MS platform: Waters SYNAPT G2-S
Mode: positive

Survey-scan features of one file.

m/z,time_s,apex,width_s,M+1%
264.099,1162,4.6e2,20,-
214.087,1162,3.5e2,7,-
193.065,1162,3.3e2,7,-
1080.306,1164,4.6e2,11,-
821.253,1164,4.6e2,30,51
1159.806,1164,3.7e2,13,-
946.763,1164,3.5e2,12,-
946.277,1165,6.5e2,3,-
1133.320,1165,5.5e2,12,-
364.181,1165,6.1e2,5,-
551.606,1165,5.7e2,26,-
848.730,1165,5.3e2,13,-
974.778,1165,4.7e2,10,-
954.783,1165,4.6e2,5,-
847.753,1165,3.3e2,12,-
238.019,1167,7.0e2,6,-
972.276,1167,6.1e2,11,-
389.206,1167,3.7e2,31,-
1080.803,1167,4.8e2,13,38
280.129,1167,4.2e2,8,-
1132.309,1167,3.9e2,33,-
946.787,1167,6.4e2,5,-
1105.812,1167,5.2e2,3,99
275.039,1167,3.6e2,11,-
361.176,1167,3.4e2,22,-
213.093,1168,5.1e2,11,-
786.748,1168,3.7e2,15,-
170.124,1168,3.5e2,8,-
880.288,1168,3.3e2,16,46
283.122,1168,3.2e2,6,-
1114.317,1168,3.2e2,5,-
354.156,1168,6.3e2,23,-
389.114,1168,5.7e2,20,-
813.747,1168,5.6e2,28,-
268.254,1168,5.0e2,15,-
308.153,1168,3.8e2,24,-
981.280,1168,3.7e2,6,-
338.086,1168,7.1e2,5,-
250.996,1168,4.8e2,71,-
304.289,1168,3.2e2,27,-
231.096,1170,6.0e2,7,-
337.094,1173,6.5e2,8,-
1080.322,1173,4.3e2,10,76
1133.803,1173,4.0e2,28,58
300.136,1173,3.5e2,10,-
150.025,1174,4.7e2,23,-
945.776,1175,5.6e2,17,-
1105.804,1175,4.9e2,9,-
839.747,1175,4.6e2,16,54
920.285,1175,4.9e2,8,-
841.750,1175,4.6e2,9,85
1078.810,1175,3.4e2,16,-
1081.307,1177,3.6e2,28,-
1053.311,1177,3.3e2,16,-
485.196,1177,3.2e2,13,-
444.152,1177,4.6e2,14,-
920.774,1178,6.3e2,8,-
973.286,1178,7.1e2,5,70
150.023,1178,6.3e2,13,-
268.254,1178,5.9e2,15,-
281.146,1178,5.1e2,4,-
199.003,1178,3.4e2,23,-
947.777,1178,7.2e2,33,43
1052.807,1178,4.1e2,18,-
1079.808,1178,4.0e2,19,118
1185.337,1178,3.4e2,4,89
177.072,1178,3.8e2,25,-
794.681,1178,3.4e2,17,-
840.247,1178,3.4e2,18,-
382.126,1180,4.8e2,15,-
87.025,1180,3.9e2,20,-
1107.308,1180,3.8e2,15,-
237.051,1180,3.6e2,9,-
1106.809,1182,5.7e2,10,-
814.756,1182,5.7e2,5,-
953.781,1182,4.3e2,28,-
927.284,1182,3.3e2,6,-
1105.818,1182,3.3e2,6,-
395.049,1182,5.3e2,14,-
365.208,1182,3.7e2,6,-
1186.320,1182,3.7e2,10,-
1001.772,1182,3.2e2,5,-
824.721,1182,3.2e2,13,-
1133.304,1183,7.2e2,12,-
361.352,1183,5.7e2,26,-
256.132,1183,5.4e2,11,-
214.085,1183,5.1e2,13,-
206.133,1183,4.2e2,19,-
946.770,1183,5.6e2,13,-
972.284,1183,3.7e2,8,69
348.166,1183,3.3e2,11,-
868.267,1186,4.9e2,13,-
1105.802,1186,4.1e2,7,-
787.249,1186,3.4e2,28,-
142.036,1186,3.3e2,24,-
656.211,1188,6.2e2,15,-
168.995,1188,3.3e2,10,-
192.070,1188,6.7e2,27,-
824.731,1188,5.4e2,7,-
343.284,1188,5.1e2,12,-
332.152,1188,4.4e2,13,-
1185.336,1188,3.3e2,10,-
256.129,1188,4.6e2,9,-
381.200,1190,4.7e2,29,-
371.105,1190,4.6e2,13,-
205.028,1190,3.6e2,6,-
876.754,1192,3.9e2,10,-
377.207,1192,5.2e2,8,-
264.051,1192,4.7e2,3,-
348.179,1192,4.6e2,26,-
980.278,1192,3.6e2,5,-
447.115,1192,3.5e2,17,-
945.776,1192,5.7e2,5,-
140.964,1192,5.1e2,15,-
199.004,1192,4.2e2,6,-
822.718,1192,4.2e2,4,-
161.023,1192,4.1e2,12,-
195.009,1192,3.9e2,17,-
120.010,1192,3.8e2,34,-
1132.312,1192,3.7e2,12,-
237.051,1192,3.3e2,8,-
213.073,1193,5.6e2,14,-
343.281,1193,4.2e2,9,-
273.139,1193,7.1e2,29,-
921.273,1193,6.4e2,8,-
867.266,1193,5.1e2,3,-
239.015,1193,3.5e2,42,-
868.279,1193,5.8e2,13,-
814.236,1193,4.5e2,10,-
697.256,1193,3.7e2,23,-
973.276,1194,6.4e2,13,-
285.325,1194,4.4e2,20,-
214.197,1194,3.6e2,3,-
808.700,1194,3.5e2,26,-
947.285,1195,5.8e2,2,-
1114.316,1195,3.5e2,9,-
1132.809,1195,3.2e2,36,-
351.103,1195,5.9e2,13,-
848.728,1195,4.1e2,8,-
256.133,1195,4.0e2,11,-
975.277,1195,3.3e2,25,-
212.181,1196,5.1e2,10,-
116.021,1196,4.6e2,10,-
919.786,1196,4.2e2,10,-
786.747,1196,3.5e2,33,-
1134.308,1196,3.3e2,19,69
238.018,1196,5.6e2,23,-
1106.316,1196,3.4e2,25,-
140.964,1201,3.5e2,20,-
255.026,1201,3.3e2,16,-
974.284,1203,5.0e2,10,-
946.276,1203,6.0e2,13,-
974.276,1203,6.0e2,19,-
822.719,1203,3.7e2,9,-
813.759,1203,3.3e2,3,-
106.978,1203,3.6e2,17,-
867.291,1203,3.2e2,5,-
256.130,1205,5.3e2,31,-
796.700,1205,4.4e2,5,-
880.293,1205,3.3e2,14,-
810.711,1205,3.2e2,9,-
354.097,1205,3.2e2,26,-
814.750,1205,6.2e2,3,-
1000.781,1205,3.5e2,3,66
1186.326,1205,3.4e2,14,-
656.211,1205,5.0e2,11,-
927.289,1205,3.6e2,3,-
269.109,1205,3.5e2,2,-
921.279,1206,6.0e2,28,-
656.227,1206,5.4e2,8,-
1079.811,1206,4.2e2,5,-
232.099,1206,3.7e2,5,-
305.077,1206,3.3e2,10,-
354.156,1206,5.6e2,17,-
1105.815,1206,4.4e2,20,89
1131.339,1206,4.1e2,5,-
813.749,1206,5.8e2,9,-
192.071,1206,5.4e2,23,-
348.163,1206,3.9e2,22,-
447.112,1206,3.3e2,4,-
824.724,1208,4.4e2,3,-
118.995,1208,3.6e2,29,-
1052.314,1208,3.8e2,4,65
814.236,1208,3.4e2,4,-
867.267,1209,5.1e2,8,-
920.778,1209,4.4e2,13,-
371.102,1209,4.1e2,11,-
348.169,1209,3.4e2,15,-
343.284,1209,6.3e2,15,-
111.025,1209,5.0e2,3,-
154.979,1209,5.0e2,10,-
511.128,1209,3.3e2,6,-
839.740,1209,3.3e2,6,-
150.024,1211,5.1e2,8,-
113.106,1214,3.4e2,13,-
367.110,1216,6.0e2,20,-
953.790,1216,3.2e2,9,-
241.229,1216,3.2e2,7,-
850.747,1216,3.2e2,13,-
668.236,1217,6.4e2,7,-
